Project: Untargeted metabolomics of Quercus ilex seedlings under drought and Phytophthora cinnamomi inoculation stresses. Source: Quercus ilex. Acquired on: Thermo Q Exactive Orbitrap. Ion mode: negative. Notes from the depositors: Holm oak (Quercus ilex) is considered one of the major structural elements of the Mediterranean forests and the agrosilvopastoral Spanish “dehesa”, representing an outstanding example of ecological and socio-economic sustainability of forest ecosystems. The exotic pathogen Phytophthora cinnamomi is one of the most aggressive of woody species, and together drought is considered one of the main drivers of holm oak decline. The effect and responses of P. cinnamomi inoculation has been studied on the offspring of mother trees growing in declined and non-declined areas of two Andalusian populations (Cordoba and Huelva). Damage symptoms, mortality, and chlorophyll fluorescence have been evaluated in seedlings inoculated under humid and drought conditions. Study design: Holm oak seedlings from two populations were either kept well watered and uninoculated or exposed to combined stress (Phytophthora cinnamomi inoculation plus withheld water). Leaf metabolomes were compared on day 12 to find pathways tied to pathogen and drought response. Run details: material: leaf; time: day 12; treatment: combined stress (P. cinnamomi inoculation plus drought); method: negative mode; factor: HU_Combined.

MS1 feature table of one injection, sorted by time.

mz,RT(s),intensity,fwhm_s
493.2293,362,8.4e5,3
417.1402,362,2.2e6,3
423.2963,362,1.1e6,3
217.1080,362,9.2e5,3
615.2452,362,8.3e5,3
591.1508,362,3.4e6,3
131.0712,362,1.8e6,3
525.2186,362,1.7e6,4
403.1607,362,1.1e6,3
539.1742,362,9.5e5,3
331.1397,362,8.4e5,3
471.1867,362,1.8e6,3
549.1013,363,7.0e6,3
431.1921,363,3.7e6,4
465.1189,363,1.7e6,3
537.2185,363,1.5e6,3
579.1120,363,1.3e6,3
503.0963,363,1.0e6,3
201.1132,363,8.7e5,6
585.1778,363,7.8e5,3
523.2392,363,4.2e6,5
517.1900,363,4.0e6,3
130.9440,363,3.9e6,3
319.1396,363,3.2e6,3
499.1799,363,2.5e6,4
547.1797,363,2.2e6,3
551.2132,363,1.3e6,3
563.1940,363,9.6e5,3
569.1616,363,8.0e5,3
519.1713,363,1.9e6,3
461.1067,363,1.5e6,3
547.2391,364,1.4e6,3
423.1786,364,8.1e5,2
485.1796,364,1.4e6,3
501.1956,364,8.6e6,3
511.1451,364,9.2e5,3
393.1190,364,8.4e5,4
203.1289,364,7.8e5,3
627.4085,365,2.1e6,3
523.2184,365,1.5e6,3
678.4055,365,7.5e6,3
600.3896,365,7.1e6,3
447.0932,365,6.2e6,3
696.3641,365,4.1e6,3
662.3899,365,3.2e6,3
503.1406,365,2.5e6,3
682.3483,365,2.0e6,3
635.2535,365,1.3e6,4
375.1659,365,1.1e6,3
651.0966,365,1.2e6,3
743.1076,366,6.8e6,3
393.1766,366,1.2e6,5
727.0915,366,1.1e6,3
537.2550,366,3.7e6,3
541.1745,366,2.0e6,3
601.2297,366,1.0e6,3
665.0910,366,9.6e5,3
113.9888,366,7.7e6,10
214.1448,366,2.7e6,3
643.1302,366,1.5e6,3
461.1646,366,7.8e5,7
112.9819,367,2.6e6,14
635.1957,367,1.4e6,3
521.2027,367,2.4e6,3
649.2502,367,1.6e6,3
813.2974,367,8.5e5,3
603.2447,368,2.1e6,3
605.1663,368,2.8e6,4
441.1977,368,1.5e6,3
377.1815,368,5.6e6,5
465.1190,368,2.1e6,3
567.0809,368,1.5e6,3
533.1063,368,1.5e6,3
423.2965,368,1.4e6,3
515.0439,368,1.2e6,3
579.1118,368,1.1e6,3
471.1063,369,8.1e5,3
389.1241,369,6.3e6,3
503.1173,369,4.7e6,3
541.1349,369,3.4e6,3
569.2237,369,3.2e6,3
403.1145,369,2.8e6,3
617.2238,369,2.2e6,3
473.1662,369,2.2e6,4
377.1452,369,1.8e6,3
421.2807,369,1.8e6,8
461.1454,369,1.1e6,3
425.1005,369,8.4e5,3
479.2134,370,6.3e6,5
157.0869,370,5.5e6,3
130.9440,370,4.7e6,4
403.1608,370,2.5e6,3
639.2052,370,1.1e6,3
537.1977,370,8.2e5,4
343.1395,370,3.3e6,3
469.1932,370,1.5e6,3
407.1715,370,9.8e5,3
419.2286,370,8.3e5,3
467.1686,370,1.0e6,3
505.0989,371,7.8e6,3
547.2007,371,1.6e6,6
808.5914,371,9.6e5,3
261.1341,371,8.4e5,3
225.0761,371,8.4e5,3
130.9440,371,5.3e6,4
289.1115,371,3.0e6,3
110.9757,371,2.7e6,7
480.2168,371,1.5e6,5
603.1848,371,3.5e6,3
503.1771,371,3.4e6,3
541.1847,371,1.9e6,3
461.2029,371,1.5e6,4
529.1898,371,1.2e6,3
271.1163,371,1.1e6,3
637.1592,371,9.7e5,3
397.1503,371,9.0e5,3
461.0725,371,8.4e5,3
507.2078,372,8.8e6,3
331.1219,372,8.5e5,6
405.1775,372,1.8e6,3
585.2174,372,1.4e6,3
515.0803,372,3.2e6,3
601.2132,372,3.0e6,3
511.1640,372,1.4e6,3
499.1819,372,8.6e5,4
533.1872,373,1.8e6,3
545.0702,373,1.8e6,3
637.1900,373,1.2e6,3
575.1901,373,9.4e5,3
485.1276,373,3.0e6,3
371.1344,373,9.2e5,3
653.2061,373,5.1e6,3
613.1196,373,4.7e6,3
561.0859,373,3.1e6,3
607.2007,373,2.7e6,3
561.2163,373,1.2e6,4
501.1967,373,9.5e5,4
629.2449,373,8.9e5,3
547.2392,374,1.9e6,3
529.2285,374,1.3e6,3
191.0349,374,3.8e6,3
615.2271,374,1.1e6,3
583.1091,375,6.7e6,3
625.1196,375,2.0e6,3
597.1821,375,1.4e6,3
475.2186,375,1.0e6,3
533.2233,375,1.0e6,3
771.1779,375,9.5e5,3
503.1407,375,2.6e6,3
605.2426,375,2.0e6,3
697.1019,375,1.4e6,3
403.1608,375,1.1e6,4
635.2318,375,9.8e5,3
461.1644,375,7.8e5,4
145.0869,375,4.5e6,5
497.1665,375,4.0e6,5
463.1820,375,1.0e6,3
130.9440,375,4.3e6,2
347.1708,375,2.8e6,3
393.1765,375,8.7e5,4
315.1448,376,1.8e6,3
212.9108,376,1.3e6,40
555.2077,376,6.3e6,3
591.0966,376,4.0e6,3
621.1070,376,8.6e5,3
545.0909,377,2.4e6,3
575.0803,377,1.0e6,3
461.2029,377,3.0e6,3
429.1765,377,2.4e6,3
449.2028,377,2.0e6,3
512.2032,377,1.2e6,3
417.0826,377,4.8e6,3
204.9463,377,4.2e6,3
575.2706,377,3.7e6,3
555.2247,377,2.0e6,3
643.2581,377,1.2e6,3
439.2911,377,1.2e6,5
91.0036,378,5.1e6,15
287.1499,378,1.6e6,3
565.2286,378,1.4e6,3
563.2343,378,1.1e6,3
611.2340,378,9.3e5,3
343.1395,378,8.9e5,4
130.9440,378,4.7e6,3
229.1080,378,9.5e5,3
113.9887,378,8.1e6,7
787.1726,379,6.4e6,3
557.2394,379,2.5e6,4
617.2449,379,2.1e6,3
423.2964,379,1.4e6,4
441.1977,379,3.5e6,3
249.0800,379,3.2e6,3
263.1287,379,1.7e6,3
509.1846,380,1.6e6,3
365.1814,380,1.2e6,3
415.1973,380,2.7e6,3
551.2707,381,1.4e6,4
659.2351,381,1.1e6,3
517.1710,381,9.9e5,3
263.0899,381,1.4e6,3
232.9443,381,1.4e6,30
197.1182,381,1.2e6,3
583.3333,381,9.2e5,3
254.9263,381,8.2e5,9
393.1554,381,1.5e6,3
569.2235,381,1.4e6,3
487.1821,381,1.1e6,3
395.1919,381,1.1e6,6
517.1911,381,9.6e5,3
511.1814,382,2.4e6,3
633.2548,382,1.5e6,3
375.1657,382,1.4e6,3
805.2924,382,1.3e6,3
533.2234,382,1.0e6,4
113.9887,382,7.6e6,3
328.0248,382,3.0e6,3
461.0725,382,2.9e6,3
115.9205,382,2.2e6,56
197.9631,382,1.0e6,17
130.9440,382,5.8e6,4
384.9350,382,3.5e6,4
512.2033,382,2.2e6,4
395.1711,382,1.1e6,3
481.2291,383,2.1e6,4
229.0504,383,1.2e6,3
501.1614,383,9.7e5,3
599.2341,383,9.3e5,3
383.1321,383,3.5e6,3
595.2220,383,2.6e6,3
451.1398,383,1.3e6,3
541.2284,383,1.2e6,3
551.2133,383,1.0e6,3
319.0771,383,8.8e5,3
451.1200,383,7.9e5,3
537.2549,383,6.2e6,3
655.2219,383,3.4e6,3
555.2075,383,3.1e6,3
387.1448,383,2.0e6,3
413.1217,383,1.9e6,3
483.1862,383,1.7e6,7
251.0899,383,1.5e6,3
101.9337,383,1.5e6,53
639.2057,383,1.1e6,3
577.2088,383,1.1e6,3
130.9440,384,5.8e6,4
429.1376,384,1.0e6,3
485.1275,384,1.0e6,3
501.1381,384,9.2e5,3
287.0508,384,1.8e6,3
403.1144,384,9.8e5,3
287.0565,385,1.9e6,3
675.2868,385,1.3e6,5
281.0342,385,7.8e5,3
401.0487,385,3.7e6,3
317.0405,385,1.4e6,3
645.2765,385,8.3e5,3
607.2004,385,7.8e5,3
485.3345,385,1.5e6,3
472.1934,385,9.4e5,3
339.0223,385,7.8e5,3
653.2065,386,2.0e6,3
553.3218,386,8.7e5,3
525.2184,386,7.0e6,7
421.2807,386,2.6e6,6
775.2815,386,9.1e5,5
495.1873,386,8.4e5,4
429.1763,386,3.6e6,4
145.0869,386,2.8e6,3
209.0793,386,1.4e6,3
531.2443,386,9.4e5,3
463.2187,386,9.1e5,3
493.2291,387,2.5e6,6
417.2129,387,2.8e6,3
447.0932,387,2.6e6,3
551.2706,387,2.2e6,3
547.2393,387,1.5e6,4
445.1507,387,1.3e6,3
461.2392,387,1.0e6,3
559.1432,387,8.3e5,2
509.2234,387,3.2e6,11
517.1914,387,1.1e6,5
745.2721,387,1.1e6,3
607.2219,387,3.7e6,3
521.2237,387,1.5e6,3
591.2055,387,1.2e6,3
791.2773,387,1.1e6,7
295.0432,387,8.0e5,4
468.2325,388,6.7e6,3
551.1983,388,2.2e6,3
485.2005,388,2.0e6,3
637.2340,388,8.0e5,2
354.2395,388,2.1e6,3
80.3906,388,7.1e6,3
80.5022,388,1.9e6,3
859.4768,388,1.2e6,3
549.1953,388,8.0e5,4
445.1690,389,6.1e6,6
80.5033,389,3.1e6,3
181.0505,389,5.7e6,3
565.2110,389,5.1e6,3
677.4933,389,2.4e6,3
811.4533,389,1.1e6,5
87.9463,389,7.7e5,3
481.1715,389,1.6e6,3
293.0490,390,2.0e6,5
795.4327,390,4.3e6,4
740.4923,390,3.9e6,4
593.2060,390,3.0e6,3
463.1798,390,8.0e5,4
965.6540,390,3.1e6,2
417.1764,390,1.4e6,3
809.4483,391,6.5e6,5
789.4804,391,1.4e6,5
663.2671,391,9.2e5,3
577.2498,391,2.3e6,3
377.1450,391,2.1e6,3
328.0247,391,9.8e5,3
340.0609,391,7.6e5,3
385.1267,391,4.0e6,3
347.1708,391,3.3e6,6
377.1191,391,1.9e6,3
401.1427,391,1.5e6,3
497.2032,391,1.2e6,3
379.1972,391,1.0e6,3
387.0750,391,8.1e5,3
679.2603,391,7.8e5,3
407.1086,392,1.1e6,3
91.0036,392,5.1e6,44
645.2762,392,4.1e6,3
469.1925,392,1.2e6,3
489.1038,392,6.2e6,3
453.1746,392,1.5e6,3
511.1451,393,3.6e6,3
385.1866,393,3.0e6,3
512.2034,393,1.5e6,3
543.2077,393,1.5e6,4
407.1710,393,1.7e6,3
571.2393,393,5.5e6,3
130.9440,393,5.4e6,3
315.1448,393,3.0e6,3
387.1447,393,2.0e6,3
501.1381,393,1.1e6,3
585.2344,393,1.0e6,3
421.2806,394,8.3e6,3
489.2681,394,4.3e6,3
565.2496,394,1.5e6,3
505.0989,394,1.0e6,3
483.1865,394,8.4e5,4
375.2747,394,8.0e5,3
601.2499,394,1.5e6,4
557.2234,394,1.4e6,3
271.0612,394,1.3e6,3
547.2392,394,1.1e6,4
507.2264,394,8.3e5,3
113.9887,394,7.8e6,3
407.1920,394,1.5e6,3
265.1056,394,1.2e6,3
485.1664,394,1.1e6,3
555.2454,394,9.5e5,3
319.0772,394,8.6e5,3
511.2392,395,8.0e6,5
539.2340,395,3.0e6,3
112.9817,395,2.3e6,3
393.1766,395,8.4e5,4
615.2446,395,2.8e6,3
535.2392,395,2.0e6,3
579.2268,395,1.9e6,4
559.2181,395,1.6e6,3
491.2135,395,1.2e6,3
475.1801,395,9.8e5,3
487.1457,395,3.7e6,3
523.2391,395,1.4e6,4
512.2425,396,2.0e6,5
575.2322,396,2.0e6,3
545.1866,396,1.1e6,3
254.9263,396,8.0e5,14
164.9569,396,6.3e6,15
232.9443,396,1.4e6,15
525.2549,396,9.4e5,6
455.2134,397,4.4e6,3
78.9590,397,2.4e6,16
327.2287,397,1.3e6,3
273.0768,397,3.4e6,3
461.2028,397,1.2e6,8
113.9887,398,7.8e6,2
529.1915,398,1.1e6,3
585.2341,398,5.6e6,3
597.1248,398,2.6e6,3
723.1175,398,2.4e6,3
449.2028,398,1.4e6,7
581.1859,398,1.0e6,3
677.1119,398,9.9e5,3
445.2442,398,9.1e5,3
375.1446,398,1.8e6,3
463.2187,398,1.5e6,3
445.1691,398,1.5e6,4
555.2281,398,1.4e6,3
527.2124,398,8.7e5,6
216.9283,398,8.3e5,14
112.9813,399,2.5e6,9
